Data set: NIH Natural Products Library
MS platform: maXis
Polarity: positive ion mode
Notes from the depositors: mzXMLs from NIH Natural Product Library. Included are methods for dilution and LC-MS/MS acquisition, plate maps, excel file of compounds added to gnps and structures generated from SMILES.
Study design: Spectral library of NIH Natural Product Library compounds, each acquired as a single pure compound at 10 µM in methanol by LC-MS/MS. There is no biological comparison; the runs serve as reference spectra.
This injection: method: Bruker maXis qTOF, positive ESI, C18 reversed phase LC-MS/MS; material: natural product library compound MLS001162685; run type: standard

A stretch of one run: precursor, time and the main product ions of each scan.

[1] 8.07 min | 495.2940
MAJOR (> 20 %): [495.299]
MINOR (≤ 20 %): [127.074 166.926 184.891 195.986 209.946 226.832 228.742 247.742 301.270 393.295 399.361 407.251 481.423]

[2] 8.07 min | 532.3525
MAJOR (> 20 %): [106.001 109.103 143.012 156.141 207.878 226.952 263.187 333.142 357.157 484.380 495.299 495.361 529.375 529.755]

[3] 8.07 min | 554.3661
MAJOR (> 20 %): [123.120 161.137 172.019 195.104 219.143 243.047 272.037 290.048 313.176 528.290 545.989 552.372 552.619 552.653]

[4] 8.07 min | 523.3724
MAJOR (> 20 %): [130.163 158.964 172.997 184.888 221.139 313.239 369.211 371.168 458.799 477.288 482.301 521.314 521.358 523.372]

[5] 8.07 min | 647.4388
MAJOR (> 20 %): [162.139 181.090 211.052 213.079 215.125 260.141 374.920 413.255 426.220 475.311 536.315 606.398 645.447 647.444]

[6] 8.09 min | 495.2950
MAJOR (> 20 %): [495.301]
MINOR (≤ 20 %): [172.119 267.161 319.943 352.692 370.689 384.890 399.095 413.205 413.274 435.386 437.511 488.502 493.309]

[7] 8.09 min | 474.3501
MAJOR (> 20 %): [116.053 142.033 153.053 171.065 172.116 174.115 174.790 189.025 249.071 250.141 305.133 361.196 362.192 362.226]

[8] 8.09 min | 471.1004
MAJOR (> 20 %): [116.052 172.115 173.119 249.069 305.136 361.195]
MINOR (≤ 20 %): [109.099 117.056 170.109 172.077 174.113 268.027 321.354 403.312]

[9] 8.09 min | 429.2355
MAJOR (> 20 %): [105.954 158.960 186.883 224.968 232.026 253.109 253.879 262.855 311.297 312.296 350.345 385.175 427.355]
MINOR (≤ 20 %): [341.182]

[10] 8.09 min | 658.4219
MAJOR (> 20 %): [228.140 246.151 292.155 546.304 598.410 599.431 658.431]
MINOR (≤ 20 %): [200.142 256.135 274.142 293.158 310.163 374.162 486.286]

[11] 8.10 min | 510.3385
MAJOR (> 20 %): [106.064 122.098 123.096 175.098 183.093 278.064 301.154 323.173 372.178 381.796 387.244 413.270 507.324 510.344]

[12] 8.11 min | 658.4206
MAJOR (> 20 %): [228.140 246.149 247.134 256.128 274.140 292.154 310.169 314.139 374.159 486.282 487.285 598.405 599.404 658.430]

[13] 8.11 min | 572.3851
MAJOR (> 20 %): [202.125 248.127 266.139 400.243 460.267 512.374 572.393]
MINOR (≤ 20 %): [175.114 220.130 249.136 267.139 317.174 461.270 513.372]

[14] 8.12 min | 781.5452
MAJOR (> 20 %): [391.279 392.286 413.267 414.272]
MINOR (≤ 20 %): [172.004 190.019 200.862 239.904 279.159 301.140 375.903 391.186 391.330 393.283]

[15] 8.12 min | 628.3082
MAJOR (> 20 %): [128.950 166.928 184.893 226.958 250.198 302.190 329.241 441.358 497.281 498.282 499.279 616.403 625.379 626.394]

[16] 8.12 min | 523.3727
MAJOR (> 20 %): [110.072 155.048 169.984 184.891 227.132 284.007 289.808 304.283 320.858 391.281 396.423 409.165 467.365 488.836]

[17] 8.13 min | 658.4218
MAJOR (> 20 %): [228.138 246.147 274.149 292.156 426.258 546.311 598.405 599.412 658.431]
MINOR (≤ 20 %): [310.164 314.136 374.166 538.385 617.902]

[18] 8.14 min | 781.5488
MAJOR (> 20 %): [136.012 158.962 184.891 189.018 280.159 301.145 306.886 391.202 391.283 392.287 413.266 414.273 714.471 781.545]

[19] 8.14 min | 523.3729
MAJOR (> 20 %): [184.889 481.288 482.292 523.377]
MINOR (≤ 20 %): [107.969 155.064 172.116 182.114 226.946 270.319 298.314 357.143 488.348 494.397]

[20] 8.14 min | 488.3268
MAJOR (> 20 %): [130.992 141.057 167.076 184.897 202.124 263.103 335.967 359.248 374.230 431.319 443.397 481.590 485.344 486.356]

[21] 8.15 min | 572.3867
MAJOR (> 20 %): [175.112 202.124 203.126 220.134 230.121 248.129 249.135 266.141 267.142 288.122 400.247 460.270 512.370 513.374]

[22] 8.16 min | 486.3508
MAJOR (> 20 %): [374.230 486.356]
MINOR (≤ 20 %): [176.997 177.087 242.207 244.089 262.072 262.109 286.798 323.356 337.702 375.234 454.721 457.071]

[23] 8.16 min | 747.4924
MAJOR (> 20 %): [205.086 233.087 251.094 269.103 747.503]
MINOR (≤ 20 %): [177.092 187.075 463.231 515.333 635.383 687.484 688.485 744.542 745.542]

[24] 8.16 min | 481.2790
MAJOR (> 20 %): [107.079 113.133 122.111 133.093 149.117 194.116 196.104 204.102 212.124 225.118 342.271 481.284]
MINOR (≤ 20 %): [107.048 177.113]

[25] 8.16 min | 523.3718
MAJOR (> 20 %): [481.285]
MINOR (≤ 20 %): [147.123 182.892 184.900 229.038 240.238 264.080 273.816 298.358 337.165 369.208 370.196 482.289 519.831]

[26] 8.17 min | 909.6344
MAJOR (> 20 %): [129.990 158.965 184.888 226.955 243.947 265.965 284.856 341.224 371.188 435.271 477.315 486.360 523.376 572.397]

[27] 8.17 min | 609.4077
MAJOR (> 20 %): [95.061 129.991 184.891 213.108 225.055 226.949 281.294 283.263 365.748 422.310 577.402 606.032 606.402 606.813]

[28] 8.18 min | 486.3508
MAJOR (> 20 %): [262.105 374.232 375.234]
MINOR (≤ 20 %): [175.090 185.024 200.860 201.119 217.091 244.095 341.811 355.892 371.157 375.325 441.091]

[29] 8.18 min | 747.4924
MAJOR (> 20 %): [177.091 187.077 188.082 205.090 233.083 251.093 269.103 308.157 403.209 463.231 627.451 685.503 687.484 744.539]

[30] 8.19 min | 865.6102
MAJOR (> 20 %): [865.618]
MINOR (≤ 20 %): [129.988 158.879 158.957 170.205 247.113 283.271 287.085 307.022 371.173 478.177 576.352 692.936 861.593]

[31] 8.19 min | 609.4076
MAJOR (> 20 %): [101.062 106.081 141.855 194.036 226.949 247.899 255.237 283.265 310.295 415.268 473.375 576.371 606.895 609.416]

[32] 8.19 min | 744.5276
MAJOR (> 20 %): [159.078 187.076 205.089 215.069 233.083 251.093 269.104 403.212 572.393 575.372 684.527 687.482 742.505 744.536]

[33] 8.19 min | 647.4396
MAJOR (> 20 %): [116.061 139.077 158.967 211.060 235.138 336.212 363.181 475.304 502.320 535.323 536.353 587.439 644.503 645.478]

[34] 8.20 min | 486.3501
MAJOR (> 20 %): [116.053 175.056 181.050 185.845 187.796 244.091 262.109 374.230 375.237 484.293 486.352]
MINOR (≤ 20 %): [135.064 189.033 219.105]

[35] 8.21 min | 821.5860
MAJOR (> 20 %): [136.963 171.094 241.201 244.131 265.966 320.866 418.925 477.341 481.170 571.234 572.824 699.084 785.013 817.536]

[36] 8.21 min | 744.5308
MAJOR (> 20 %): [187.073 205.086 223.097 233.081 244.137 251.092 269.102 305.166 515.339 575.344 632.410 635.360 687.483 744.541]

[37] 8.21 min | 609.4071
MAJOR (> 20 %): [122.104 183.136 190.121 193.218 217.123 230.033 233.095 235.136 242.281 255.241 283.261 369.208 606.400 607.415]

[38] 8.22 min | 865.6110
MAJOR (> 20 %): [107.960 158.964 168.067 179.001 217.048 226.953 250.882 270.991 497.282 557.504 563.880 668.778 778.580 799.500]

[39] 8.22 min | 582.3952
MAJOR (> 20 %): [582.400]
MINOR (≤ 20 %): [108.945 156.077 158.961 201.119 280.866 282.280 283.286 444.416 505.334 542.451 544.442 570.673 579.401]

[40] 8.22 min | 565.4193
MAJOR (> 20 %): [129.994 158.966 184.889 226.947 256.914 276.143 277.067 281.297 282.280 311.312 562.326 562.352 562.397 563.376]

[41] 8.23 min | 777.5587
MAJOR (> 20 %): [116.116 132.990 164.924 179.121 203.133 255.938 355.066 498.899 507.256 551.280 605.870 707.440 775.523 775.599]

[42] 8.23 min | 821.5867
MAJOR (> 20 %): [226.955 317.222 817.559 821.594]
MINOR (≤ 20 %): [162.129 230.993 311.938 326.919 443.221 636.348 652.525 659.432 810.069 810.772]

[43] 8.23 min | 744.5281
MAJOR (> 20 %): [159.083 187.072 189.092 205.089 233.085 244.137 251.094 262.150 269.104 272.129 575.364 684.517 687.493 744.537]

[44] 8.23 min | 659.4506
MAJOR (> 20 %): [164.862 166.104 225.076 243.951 269.147 283.115 381.268 394.223 443.314 487.312 599.439 600.451 601.440 602.450]

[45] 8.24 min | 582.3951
MAJOR (> 20 %): [183.085 184.890 227.021 240.923 283.269 290.171 371.145 401.328 414.258 495.384 505.133 557.316 561.548 580.345]

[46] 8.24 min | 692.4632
MAJOR (> 20 %): [166.879 175.045 182.085 211.061 242.907 311.296 348.176 384.207 450.288 632.452 633.443 689.503 690.500 692.463]

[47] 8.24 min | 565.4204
MAJOR (> 20 %): [158.965 563.377 565.426]
MINOR (≤ 20 %): [95.882 216.930 226.952 282.289 310.302 311.228 331.212 403.049 461.344 562.556 563.852]

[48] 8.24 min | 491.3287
MAJOR (> 20 %): [111.118 168.142 179.108 181.092 185.886 200.862 213.802 260.097 261.155 332.035 335.190 349.336 379.211 473.470]

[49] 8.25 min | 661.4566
MAJOR (> 20 %): [139.095 179.065 223.148 269.152 333.132 547.321 549.343 601.446 659.458]
MINOR (≤ 20 %): [225.078 291.138 417.269 465.337 466.346]

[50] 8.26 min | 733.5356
MAJOR (> 20 %): [733.542]
MINOR (≤ 20 %): [134.092 135.138 158.956 223.118 226.952 242.923 306.133 329.252 382.858 388.235 638.453 677.359 683.932]

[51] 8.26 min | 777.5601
MAJOR (> 20 %): [777.569]
MINOR (≤ 20 %): [116.052 158.962 240.093 382.227 402.279 477.223 639.731 664.411 670.471 774.049 774.481 775.511 775.552]

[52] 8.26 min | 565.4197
MAJOR (> 20 %): [158.964 563.382]
MINOR (≤ 20 %): [172.111 222.975 226.952 280.256 295.881 310.175 394.247 525.235 562.331 562.399 562.845 563.228]

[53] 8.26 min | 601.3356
MAJOR (> 20 %): [107.968 146.096 147.116 589.395 598.398 599.391 601.340]
MINOR (≤ 20 %): [149.822 222.132 327.319 330.172 333.967 337.153 365.218]

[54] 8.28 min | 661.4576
MAJOR (> 20 %): [225.080 549.342 599.434 661.466]
MINOR (≤ 20 %): [184.888 197.082 223.146 269.154 357.252 381.273 437.218 465.327 550.344 659.460]

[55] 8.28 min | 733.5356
MAJOR (> 20 %): [733.545]
MINOR (≤ 20 %): [129.989 158.965 229.113 243.087 265.220 550.094 578.875 591.518 672.158 688.024 730.428 730.492 731.511]

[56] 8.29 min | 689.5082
MAJOR (> 20 %): [686.436 689.518]
MINOR (≤ 20 %): [161.102 178.012 203.062 226.964 472.162 527.966 537.378 575.437 585.415 685.420 687.430 687.539]

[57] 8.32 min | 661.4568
MAJOR (> 20 %): [225.080 549.342 661.465]
MINOR (≤ 20 %): [151.074 179.069 180.073 226.075 307.074 377.187 437.214 489.315 550.345 601.444 659.479]

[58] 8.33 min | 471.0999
MAJOR (> 20 %): [116.054 132.081 172.116 173.118 469.390 469.396]
MINOR (≤ 20 %): [107.971 128.056 129.985 142.090 200.947 286.038 315.152 451.268]

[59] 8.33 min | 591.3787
MAJOR (> 20 %): [589.417 591.385]
MINOR (≤ 20 %): [128.950 175.041 176.058 179.113 213.067 252.884 282.272 285.136 421.251 477.223 481.274 589.556]

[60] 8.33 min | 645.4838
MAJOR (> 20 %): [645.490]
MINOR (≤ 20 %): [226.961 240.954 371.157 411.964 451.357 463.377 500.456 543.323 579.934 605.372 642.418 642.745 642.923]

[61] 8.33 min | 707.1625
MAJOR (> 20 %): [217.103 221.143 240.006 305.249 339.317 343.019 385.726 430.067 443.543 453.224 532.352 587.430 654.280 705.491]

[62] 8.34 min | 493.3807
MAJOR (> 20 %): [116.052 130.157 156.129 157.083 202.861 208.886 269.137 319.815 321.944 323.066 331.172 381.261 383.263 493.388]

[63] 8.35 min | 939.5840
MAJOR (> 20 %): [939.596]
MINOR (≤ 20 %): [219.175 222.159 302.183 415.182 430.911 472.249 528.293 631.400 632.458 639.435 661.407 662.415 937.581]

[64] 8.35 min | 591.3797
MAJOR (> 20 %): [194.052 481.286 531.374 589.423 591.385]
MINOR (≤ 20 %): [134.145 213.113 229.086 310.049 314.195 480.272 535.325 580.553 588.497]

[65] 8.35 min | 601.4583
MAJOR (> 20 %): [124.954 178.996 184.892 200.963 365.234 390.274 434.299 513.772 544.447 552.328 594.684 598.412 598.903 599.893]

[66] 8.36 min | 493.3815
MAJOR (> 20 %): [107.075 129.982 182.152 268.898 272.803 357.132 381.260 383.283 403.325 408.791 429.299 473.284 491.269 493.381]

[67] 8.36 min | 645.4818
MAJOR (> 20 %): [240.962 642.463 645.489]
MINOR (≤ 20 %): [133.107 197.992 319.904 357.148 463.270 493.322 567.383 587.429 601.991 603.379 642.975]

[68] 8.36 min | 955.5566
MAJOR (> 20 %): [955.567]
MINOR (≤ 20 %): [108.082 122.100 226.952 235.098 242.941 298.197 334.189 352.917 444.861 447.918 659.530 868.440 953.681]

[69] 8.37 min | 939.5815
MAJOR (> 20 %): [939.593]
MINOR (≤ 20 %): [219.176 243.935 275.155 286.134 286.956 287.948 303.184 395.904 471.242 624.146 661.409 662.417 831.600]

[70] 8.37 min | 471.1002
MAJOR (> 20 %): [116.052 118.047 128.146 129.990 171.037 172.116 173.119 217.120 268.024 275.138 278.174 287.037 469.387]
MINOR (≤ 20 %): [113.882]

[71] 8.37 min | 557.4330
MAJOR (> 20 %): [557.439]
MINOR (≤ 20 %): [107.965 142.057 214.088 284.829 361.693 364.317 370.279 387.138 457.083 512.365 529.417 554.878 555.871]

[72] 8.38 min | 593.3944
MAJOR (> 20 %): [158.167 167.074 184.893 185.089 211.060 213.082 371.145 421.252 479.261 481.275 533.385 589.767 591.386 593.401]

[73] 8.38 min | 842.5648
MAJOR (> 20 %): [273.149 300.159 328.157 346.165 498.273 842.572]
MINOR (≤ 20 %): [158.963 226.955 255.148 257.172 282.153 305.160 318.172 783.564]

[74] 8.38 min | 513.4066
MAJOR (> 20 %): [513.413]
MINOR (≤ 20 %): [106.954 148.937 178.121 184.891 223.172 225.889 303.815 314.357 316.790 325.173 358.159 496.497 511.851]

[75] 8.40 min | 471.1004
MAJOR (> 20 %): [116.051 172.114 469.384]
MINOR (≤ 20 %): [98.075 118.043 174.114 184.893 234.046 254.320 286.012 306.188 334.949 350.769 434.983]

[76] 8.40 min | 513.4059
MAJOR (> 20 %): [116.050 172.112 211.952 221.027 226.912 293.084 315.837 371.164 374.893 380.171 427.930 447.315 469.174 510.231]

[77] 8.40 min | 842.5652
MAJOR (> 20 %): [300.161 346.161 783.577 842.576]
MINOR (≤ 20 %): [177.142 254.158 318.173 364.183 417.299 474.305 498.281 541.417 722.530 782.551]

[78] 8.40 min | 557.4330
MAJOR (> 20 %): [129.984 158.974 162.083 218.924 226.951 311.300 515.292 530.580 537.331 554.875 555.296 555.376 555.410 557.439]

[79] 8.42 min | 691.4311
MAJOR (> 20 %): [177.090 187.078 205.085 206.091 233.079 251.092 252.097 269.104 325.167 631.410 687.449 688.460 689.524]
MINOR (≤ 20 %): [107.966]

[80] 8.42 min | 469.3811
MAJOR (> 20 %): [116.052 172.116 469.386]
MINOR (≤ 20 %): [128.141 129.986 130.002 151.870 173.117 198.036 213.802 249.754 271.079 286.034 461.018]

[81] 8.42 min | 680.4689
MAJOR (> 20 %): [383.137 439.198 440.210 495.265 496.269 551.332 607.391 608.387 680.463]
MINOR (≤ 20 %): [158.967 327.077 428.070 552.334 663.457]

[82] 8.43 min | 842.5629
MAJOR (> 20 %): [254.156 255.157 282.151 300.159 301.152 318.166 328.157 346.165 528.326 558.301 610.412 670.432 782.544 783.573]

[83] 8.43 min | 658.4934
MAJOR (> 20 %): [161.060 179.072 189.056 207.063 225.076 377.193 489.318 549.342 601.443 656.485 658.494]
MINOR (≤ 20 %): [133.064 265.070 546.377]

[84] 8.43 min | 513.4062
MAJOR (> 20 %): [158.959 172.121 181.154 241.995 242.801 267.141 316.162 426.790 467.386 471.102 473.097 489.795 510.346 511.337]

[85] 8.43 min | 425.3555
MAJOR (> 20 %): [425.359]
MINOR (≤ 20 %): [158.966 184.883 216.095 249.182 320.167 337.025 339.191 349.834 354.177 366.976 367.186 420.229 423.339]

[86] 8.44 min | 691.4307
MAJOR (> 20 %): [159.082 187.076 205.086 233.079 251.092 253.101 519.284 631.417 687.446 688.447 689.491 691.440]
MINOR (≤ 20 %): [177.092 269.103]

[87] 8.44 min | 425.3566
MAJOR (> 20 %): [354.169 425.359]
MINOR (≤ 20 %): [131.975 156.985 178.129 274.082 306.676 356.251 357.157 377.746 381.203 387.181 422.227 423.082]

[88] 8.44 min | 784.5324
MAJOR (> 20 %): [122.097]
MINOR (≤ 20 %): [105.900 107.074 123.096 124.087 226.952 329.240 439.204 495.267 551.327 552.341 561.646 607.394 781.523]

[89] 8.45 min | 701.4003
MAJOR (> 20 %): [123.122 158.962 172.113 203.130 226.951 265.959 285.205 299.941 312.300 401.236 412.901 529.320 697.642 701.399]

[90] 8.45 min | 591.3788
MAJOR (> 20 %): [122.104 155.073 177.092 178.099 180.097 215.058 273.161 318.172 325.208 545.367 588.363 589.346 589.424 591.372]

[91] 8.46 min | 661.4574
MAJOR (> 20 %): [161.061 179.069 207.067 225.077 383.142 439.205 495.267 549.340 551.334 601.444 658.501 661.465]
MINOR (≤ 20 %): [377.198 489.322]
